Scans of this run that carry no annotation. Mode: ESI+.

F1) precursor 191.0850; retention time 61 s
m/z|intensidade
72.0437|2
78.0366|2
102.0365|4
103.0205|11
114.0543|50
120.0471|32
121.1003|1
131.0626|4
131.0848|5
132.0470|7
135.1160|2
145.1003|6
149.0736|37
149.0950|3
162.0574|2
163.0744|3
163.1110|5
173.0582|2
173.0952|5
173.1317|2
174.0574|10
191.0821|100

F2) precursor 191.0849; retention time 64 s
m/z|intensidade
72.0438|2
78.0367|2
102.0365|4
103.0205|14
114.0543|51
120.0471|34
121.1009|2
131.0627|4
131.0849|5
132.0471|7
135.0797|2
135.1157|3
145.1005|6
149.0736|38
149.0956|3
162.0575|2
163.0739|3
163.1111|5
173.0954|6
173.1318|2
174.0575|9
191.0820|100

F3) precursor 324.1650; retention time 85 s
m/z|intensidade
100.0749|3
117.0537|6
128.0699|10
144.1006|2
146.0803|2
160.0960|6
162.1115|20
190.1064|100
218.1014|16
218.1374|4
232.1013|2
234.1324|21
250.1641|2
262.1271|33
278.0999|2
278.1110|3
278.1584|65
291.9924|3
306.0589|3
306.0973|5
306.1353|2
324.1608|54

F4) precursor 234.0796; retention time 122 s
m/z|intensidade
84.0439|7
88.0750|66
102.0542|50
106.0856|14
112.0385|8
113.0587|4
144.0648|100
149.9905|3
160.0415|3
173.1164|54
174.0575|77
174.0990|3
188.0721|18
188.1064|3
188.1270|3
194.0175|3
206.0788|5
206.1148|5
216.0289|3
216.0623|6
216.1020|5
216.1587|3

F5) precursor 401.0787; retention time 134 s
m/z|intensidade
233.0685|2
251.0793|1
277.0945|7
321.1205|94
322.1239|11
401.0769|100

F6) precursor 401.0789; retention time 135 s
m/z|intensidade
233.0688|2
251.0791|1
277.0949|7
321.1210|91
322.1243|11
401.0775|100

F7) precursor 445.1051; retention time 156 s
m/z|intensidade
233.0689|1
277.0948|2
321.1208|3
365.1469|63
366.1503|9
445.1033|100

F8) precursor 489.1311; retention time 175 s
m/z|intensidade
84.0805|1
101.0591|2
116.0695|2
128.0698|1
144.0646|1
152.0702|1
162.1482|1
163.1521|1
221.0460|1
251.0794|1
277.0950|2
321.1180|2
337.0939|1
345.1295|7
346.1321|19
365.1468|3
409.1137|3
409.1722|39
453.1635|1
471.1322|2
471.1874|2
489.1284|100

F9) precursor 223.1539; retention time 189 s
m/z|intensidade
59.0487|58
87.0435|4
89.0591|8
103.0747|100
117.0540|19
133.0854|4
135.0796|4
147.1009|48
149.0956|4
151.1225|4
163.0585|4
163.0751|6
163.1114|6
165.1119|3
177.0907|5
191.0800|6
191.1032|4
195.1140|3
205.0426|4
205.0993|5
205.1192|4
205.1454|3

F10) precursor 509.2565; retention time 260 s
m/z|intensidade
126.0908|1
367.0945|16
368.0755|1
509.2502|100

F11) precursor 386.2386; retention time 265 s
m/z|intensidade
56.0254|31
77.0684|31
77.9062|30
89.0186|27
92.0706|29
92.1065|34
103.0742|58
117.0536|100
133.8198|31
164.1244|33
182.8421|33
232.0031|36
295.7584|33
358.1585|32
368.1805|54
368.2204|35

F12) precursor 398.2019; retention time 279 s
m/z|intensidade
75.0912|10
99.0428|10
101.0589|13
115.0750|13
117.0539|31
118.9958|9
142.1214|10
198.7949|10
319.3337|9
335.1443|16
367.1711|32
381.1771|15
398.1964|100

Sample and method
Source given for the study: environmental samples
Instrument: LTQ Orbitrap Elite
Site: Tijuana River
Setting: river water (Tijuana River)
Method: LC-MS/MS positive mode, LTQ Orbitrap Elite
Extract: PPL solid-phase extraction
Material: seawater or river water
Latitude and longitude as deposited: 32.55 N, 117.08 W
Title: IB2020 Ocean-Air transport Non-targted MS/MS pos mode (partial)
